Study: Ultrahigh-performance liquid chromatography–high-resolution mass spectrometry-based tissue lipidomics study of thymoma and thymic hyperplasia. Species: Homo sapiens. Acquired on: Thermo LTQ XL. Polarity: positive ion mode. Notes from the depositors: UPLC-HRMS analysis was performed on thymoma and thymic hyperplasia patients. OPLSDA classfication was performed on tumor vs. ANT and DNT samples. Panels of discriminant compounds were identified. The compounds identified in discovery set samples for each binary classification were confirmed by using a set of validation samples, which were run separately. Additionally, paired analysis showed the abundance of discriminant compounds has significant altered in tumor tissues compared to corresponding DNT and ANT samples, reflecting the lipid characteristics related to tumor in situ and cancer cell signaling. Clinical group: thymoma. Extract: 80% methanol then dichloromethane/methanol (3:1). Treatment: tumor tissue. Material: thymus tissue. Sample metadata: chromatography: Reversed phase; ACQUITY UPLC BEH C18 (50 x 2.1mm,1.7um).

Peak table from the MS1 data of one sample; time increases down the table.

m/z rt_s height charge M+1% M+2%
668.616 924 8.2e3 1 34 -
1005.794 924 6.1e3 1 69 -
914.778 925 5.1e4 1 52 -
607.560 925 7.3e3 - - -
695.537 925 6.8e3 1 41 -
966.810 925 6.4e3 - - -
666.637 925 6.3e3 1 40 -
774.657 925 6.3e3 1 43 -
886.746 926 1.1e4 - - -
813.681 926 6.3e3 - - -
660.662 927 6.3e3 - - -
684.612 928 4.1e4 - - -
912.762 928 1.3e4 1 68 -
712.643 929 4.5e4 1 34 7
679.706 929 4.4e4 1 43 9
608.632 929 3.6e4 1 24 -
940.793 929 2.2e4 1 54 -
143.154 929 8.1e3 - - -
653.689 929 6.2e3 - - -
874.320 930 1.8e4 1 64 54
872.706 930 1.2e4 1 49 -
898.722 930 6.8e3 1 58 -
685.614 931 1.5e4 - - -
144.101 931 1.3e4 - - -
738.659 932 7.7e4 1 36 10
710.628 932 5.7e4 1 37 -
736.643 932 4.4e4 1 45 -
887.749 932 6.4e3 - - -
846.691 932 5.6e3 1 55 -
764.674 933 6.7e4 1 40 5
676.657 934 1.4e4 1 39 -
108.922 935 9.1e4 - - -
109.033 935 8.6e4 - - -
109.144 935 8.0e4 - - -
109.255 935 4.4e4 - - -
1031.284 935 1.2e4 1 85 75
981.321 935 9.4e3 1 82 -
196.799 936 9.6e3 - - -
844.732 936 9.1e3 1 39 -
672.624 936 7.9e3 - - -
824.732 936 7.7e3 - - -
1023.300 936 5.8e3 - - -
695.701 937 8.7e4 1 36 7
934.805 937 3.4e4 1 64 18
699.593 937 2.6e4 1 44 -
906.773 937 2.4e4 1 58 -
788.673 937 2.3e4 1 51 -
725.689 937 1.4e4 1 48 -
817.709 937 1.3e4 1 23 -
632.632 937 1.1e4 1 60 -
136.061 937 8.3e3 - - -
294.279 937 7.4e3 - - -
680.631 937 6.6e3 - - -
880.757 937 5.9e3 - - -
790.689 938 3.0e4 1 58 13
744.651 938 2.8e4 1 57 12
762.658 938 2.6e4 1 45 -
817.707 938 1.2e4 1 24 -
691.705 938 1.1e4 1 48 -
1005.795 938 8.4e3 1 62 -
268.299 939 5.2e4 1 13 -
665.690 939 3.9e4 1 49 -
639.674 939 3.4e4 1 34 -
586.589 939 1.7e4 1 40 -
577.601 939 1.4e4 1 28 -
551.585 939 1.2e4 - - -
830.661 939 9.4e3 1 65 -
114.065 939 8.9e3 - - -
796.699 939 6.0e3 - - -
960.819 940 1.9e4 1 61 27
864.762 940 1.8e4 1 51 -
843.726 940 1.8e4 - - -
698.627 940 7.7e3 1 38 -
322.346 940 5.7e3 - - -
842.720 941 2.1e4 - - -
814.688 941 1.7e4 - - -
612.605 941 8.9e3 1 57 -
1033.791 941 8.3e3 1 66 -
103.111 943 9.0e4 - - -
1059.807 943 1.3e4 - - -
622.647 943 6.0e3 - - -
916.795 945 7.5e4 1 53 -
890.779 945 7.3e4 1 45 -
116.143 945 5.6e4 - - -
724.642 945 1.1e4 1 51 -
144.065 945 7.7e3 - - -
196.794 945 7.6e3 - - -
850.746 945 5.7e3 - - -
944.825 946 4.1e4 1 58 -
750.658 947 1.7e4 1 42 -
840.704 947 1.0e4 - - -
1060.810 947 7.7e3 - - -
614.621 947 7.4e3 1 46 -
752.556 947 6.4e3 - - -
652.658 948 1.0e4 1 34 -
858.729 948 5.8e3 - - -
866.720 949 1.2e4 1 61 -
134.986 949 8.4e3 - - -
1035.808 949 6.0e3 - - -
137.045 950 1.8e4 - - -
832.712 950 1.3e4 1 36 -
920.768 951 5.9e4 1 51 16
102.369 951 1.2e4 - - -
802.689 951 7.5e3 - - -
103.111 952 8.8e4 - - -
892.737 952 5.6e4 1 62 -
102.258 952 1.5e4 - - -
936.820 952 8.4e3 - - -
664.658 952 5.7e3 - - -
948.339 953 2.1e4 1 83 83
868.737 953 1.1e4 - - -
196.801 953 9.0e3 - - -
117.257 954 5.7e4 - - -
117.146 954 5.3e4 - - -
117.368 954 5.2e4 - - -
117.479 954 2.8e4 - - -
866.778 954 1.2e4 1 49 -
776.673 954 1.1e4 1 52 -
378.999 954 7.5e3 - - -
1105.305 954 6.9e3 1 106 81
103.111 955 8.7e4 - - -
920.825 955 4.9e4 1 47 18
740.675 955 4.2e4 - - -
946.839 955 1.9e4 1 61 -
908.789 955 9.0e3 1 56 -
937.822 955 7.8e3 - - -
712.643 956 4.8e4 1 40 9
892.794 956 4.0e4 1 58 -
636.663 956 1.6e4 1 45 -
738.659 957 8.5e4 1 37 -
962.834 957 5.6e3 1 87 -
836.731 958 7.8e3 - - -
978.786 958 5.6e3 - - -
1033.826 960 6.3e3 1 66 -
948.786 960 6.1e3 1 53 -
171.149 961 4.8e4 - - -
1035.806 961 6.8e3 - - -
1004.802 961 6.6e3 1 60 -
821.659 961 6.1e3 1 54 -
918.751 962 2.9e4 1 58 -
1061.823 963 6.0e4 1 63 -
678.673 963 7.3e3 1 45 -
614.621 964 1.5e4 1 43 -
726.658 964 1.4e4 1 43 -
196.798 964 8.3e3 - - -
719.737 964 8.2e3 1 50 -
588.605 964 7.6e3 1 41 -
1037.822 965 1.2e4 - - -
757.751 965 8.4e3 1 56 -
1011.806 965 7.4e3 1 85 -
562.589 965 6.2e3 - - -
783.769 968 8.2e4 1 42 10
102.533 968 4.0e4 - - -
828.826 968 2.7e4 1 50 -
102.645 968 2.2e4 - - -
899.707 968 2.0e4 1 53 24
1022.358 968 1.5e4 - - -
915.680 968 1.0e4 1 47 -
1038.826 968 7.3e3 - - -
873.691 968 6.2e3 1 61 -
752.674 969 4.7e4 1 44 -
944.767 969 3.8e4 1 57 -
972.798 969 2.2e4 1 73 22
809.783 969 1.9e4 1 59 -
1023.358 969 1.5e4 1 72 57
854.841 969 1.1e4 1 63 -
1083.826 969 6.5e3 1 55 -
886.745 969 5.7e3 1 55 -
1156.344 970 5.5e4 1 110 106
125.592 970 2.9e4 - - -
125.482 970 2.8e4 - - -
125.370 970 2.5e4 - - -
898.774 970 2.0e4 - - -
125.704 970 1.3e4 - - -
196.792 970 7.4e3 - - -
1063.833 971 8.8e3 1 70 -
802.762 972 9.6e3 1 60 -
847.819 972 8.2e3 1 51 -
778.690 974 8.2e4 1 47 -
324.216 974 7.3e4 1 12 -
807.724 974 3.2e4 1 23 -
870.735 974 1.2e4 - - -
858.752 974 1.1e4 - - -
922.839 974 1.1e4 1 72 -
948.855 974 1.0e4 1 41 -
884.750 974 7.1e3 1 48 -
832.736 975 3.6e4 1 47 -
894.808 975 1.3e4 1 58 -
857.814 975 1.1e4 1 51 -
830.720 976 1.2e4 1 57 -
910.783 976 8.2e3 - - -
231.116 976 6.5e3 - - -
804.705 977 4.4e4 1 49 -
221.060 977 3.1e4 - - -
116.070 977 2.9e4 - - -
974.813 977 2.5e4 1 67 -
856.736 977 1.3e4 1 71 -
884.769 977 1.1e4 - - -
885.771 977 1.0e4 - - -
218.138 977 6.2e3 - - -
882.752 978 1.0e4 1 66 -
771.645 978 7.2e3 1 52 -
1006.813 978 6.9e3 1 86 -
102.309 979 1.3e4 - - -
1089.852 979 6.7e3 1 74 -
980.799 979 6.0e3 - - -
823.675 980 1.5e4 1 47 -
797.660 980 1.2e4 1 51 -
839.650 980 6.2e3 1 51 -
970.782 981 5.7e3 1 92 -
768.691 982 9.2e3 - - -
804.826 982 8.7e3 1 51 -
849.691 983 1.7e4 1 61 26
865.665 983 8.4e3 1 62 -
759.768 984 3.2e4 1 45 12
1097.377 984 8.5e3 - - -
830.842 985 5.4e4 1 51 17
1068.344 985 3.6e4 1 106 95
870.795 985 2.2e4 1 56 -
870.708 985 1.7e4 1 60 -
1039.837 985 1.3e4 1 55 -
897.809 985 1.2e4 - - -
847.737 985 8.7e3 - - -
102.980 985 8.2e3 - - -
1096.375 985 7.3e3 - - -
870.654 985 7.2e3 - - -
102.757 986 8.9e4 - - -
102.869 986 5.3e4 - - -
917.696 986 1.8e4 1 58 16
196.794 986 1.4e4 - - -
873.795 986 9.4e3 - - -
224.195 986 6.4e3 - - -
429.275 986 5.8e3 - - -
811.800 987 7.5e4 1 54 16
875.707 987 4.0e4 1 57 -
856.857 987 2.0e4 1 59 -
871.793 987 1.3e4 - - -
1098.375 987 9.8e3 - - -
953.833 987 9.5e3 1 71 -
908.767 987 7.2e3 - - -
217.691 987 6.2e3 - - -
198.674 987 5.7e3 - - -
914.776 987 5.6e3 1 64 -
901.721 988 4.2e4 1 49 -
974.813 988 3.2e4 1 57 -
102.309 988 2.0e4 - - -
891.681 988 1.5e4 1 65 -
972.796 988 9.7e3 - - -
837.816 988 6.9e3 1 53 -
754.689 988 4.9e4 1 39 12
849.835 989 9.3e3 1 46 -
804.779 990 1.4e4 1 74 -
778.761 990 6.2e3 - - -
102.129 991 8.7e3 - - -
121.125 991 8.1e3 - - -
912.798 992 3.4e4 1 57 16
714.616 992 9.1e3 1 51 -
171.185 992 6.2e3 - - -
175.163 992 6.1e3 - - -
976.830 993 8.1e4 1 54 18
105.424 993 1.3e4 - - -
121.124 993 7.2e3 - - -
105.648 994 3.1e4 - - -
927.737 994 1.6e4 1 61 22
943.711 994 8.1e3 1 48 -
102.533 995 7.3e4 - - -
102.645 995 4.6e4 - - -
105.759 995 1.6e4 - - -
1032.831 995 6.0e3 1 82 -
982.817 996 7.7e3 - - -
938.813 996 6.1e3 - - -
956.801 996 5.7e3 - - -
885.845 996 5.7e3 1 63 -
1142.364 997 1.5e4 - - -
799.676 997 7.6e3 - - -
1143.364 998 1.9e4 1 96 59
825.692 998 1.9e4 1 55 -
798.743 998 7.8e3 - - -
851.707 999 3.6e4 1 43 -
846.701 999 1.2e4 - - -
867.683 999 1.0e4 1 77 -
488.392 999 6.4e3 - - -
823.743 1000 3.0e4 - - -
919.711 1001 2.4e4 1 73 -
881.756 1001 1.1e4 - - -
872.392 1001 1.0e4 - - -
211.691 1001 1.0e4 - - -
873.841 1002 1.9e4 1 49 -
872.534 1002 1.3e4 3 247 -
873.073 1002 1.3e4 2 94 -
900.886 1002 1.1e4 - - -
873.915 1002 9.9e3 - - -
873.941 1002 9.7e3 - - -
221.411 1002 7.1e3 - - -
873.170 1002 6.8e3 - - -
211.942 1002 5.8e3 - - -
103.092 1003 5.1e4 - - -
893.696 1003 3.8e4 1 57 26
196.797 1003 3.5e4 - - -
218.195 1003 3.3e4 2 24 -
876.773 1003 3.2e4 - - -
283.741 1003 2.9e4 - - -
198.680 1003 2.0e4 - - -
224.699 1003 1.9e4 - - -
218.446 1003 1.8e4 - - -
855.744 1003 1.8e4 1 63 -
901.759 1003 1.8e4 - - -
954.846 1003 1.7e4 1 57 -
873.905 1003 1.7e4 - - -
820.704 1003 1.6e4 1 61 -
873.926 1003 1.4e4 - - -
872.514 1003 1.3e4 3 245 -
618.132 1003 1.2e4 - - -
873.037 1003 1.1e4 - - -
873.106 1003 1.0e4 2 131 -
965.829 1003 9.5e3 - - -
873.057 1003 9.4e3 - - -
225.202 1003 9.3e3 - - -
873.150 1003 9.2e3 2 155 -
797.726 1003 8.2e3 - - -
218.320 1003 7.9e3 - - -
196.875 1003 7.6e3 - - -
151.096 1003 6.8e3 - - -
244.191 1003 6.1e3 - - -
877.722 1004 7.5e4 1 65 23
903.736 1004 4.6e4 1 57 -
929.822 1004 4.3e4 - - -
196.794 1004 3.3e4 - - -
273.493 1004 2.4e4 - - -
100.313 1004 2.1e4 - - -
873.892 1004 1.6e4 - - -
873.015 1004 1.4e4 - - -
913.791 1004 1.4e4 - - -
910.780 1004 1.4e4 - - -
429.260 1004 1.3e4 - - -
224.950 1004 1.0e4 - - -
198.684 1004 9.2e3 - - -
502.314 1004 8.7e3 - - -
315.375 1004 7.9e3 - - -
872.687 1005 3.2e4 1 63 26
787.799 1005 2.5e4 1 67 -
198.676 1005 2.2e4 - - -
898.885 1005 1.4e4 1 79 75
924.772 1005 1.3e4 - - -
794.697 1005 1.3e4 - - -
873.642 1005 9.7e3 - - -
198.673 1005 8.1e3 - - -
241.460 1005 7.2e3 - - -
256.175 1005 6.5e3 - - -
926.767 1005 5.8e3 - - -
872.953 1006 1.1e4 - - -
175.163 1006 7.1e3 - - -
144.065 1006 7.0e3 - - -
196.788 1006 6.0e3 - - -
460.267 1006 6.0e3 - - -
858.873 1006 1.6e4 1 58 -
839.833 1006 1.1e4 1 57 -
930.821 1006 6.4e3 - - -
302.305 1006 5.7e3 - - -
977.833 1007 1.3e4 - - -
927.789 1009 8.1e3 - - -
100.111 1009 8.1e3 - - -
734.736 1009 5.7e3 - - -
978.845 1010 7.2e4 1 74 22
105.648 1010 2.3e4 - - -
929.752 1010 1.7e4 1 75 23
927.846 1010 1.1e4 - - -
105.759 1010 9.6e3 - - -
865.723 1010 8.7e3 1 48 -
102.869 1011 6.3e4 - - -
105.872 1011 3.1e4 - - -
912.798 1011 2.9e4 1 43 -
105.983 1011 1.4e4 - - -
196.799 1011 1.3e4 - - -
839.707 1011 7.2e3 1 80 -
379.000 1011 6.0e3 - - -
891.739 1011 6.0e3 1 67 -
436.341 1012 4.2e4 1 22 -
940.828 1012 1.1e4 - - -
115.122 1012 8.8e3 - - -
945.726 1012 7.5e3 1 70 -
324.216 1013 5.3e4 - - -
826.774 1013 8.8e3 - - -
813.693 1013 5.6e3 1 73 -
708.509 1014 7.7e3 - - -
984.832 1015 6.2e3 - - -
852.793 1016 3.1e4 - - -
854.727 1016 1.7e4 - - -
1010.848 1016 5.8e3 - - -
103.316 1017 3.4e4 - - -
822.721 1017 1.4e4 - - -
900.850 1018 5.6e4 - - -
900.890 1018 2.9e4 1 56 47
900.871 1018 2.7e4 - - -
874.930 1018 2.5e4 1 56 -
901.742 1018 2.4e4 - - -
849.820 1018 2.4e4 - - -
875.953 1018 2.0e4 - - -
848.682 1018 1.2e4 - - -
900.661 1018 1.1e4 - - -
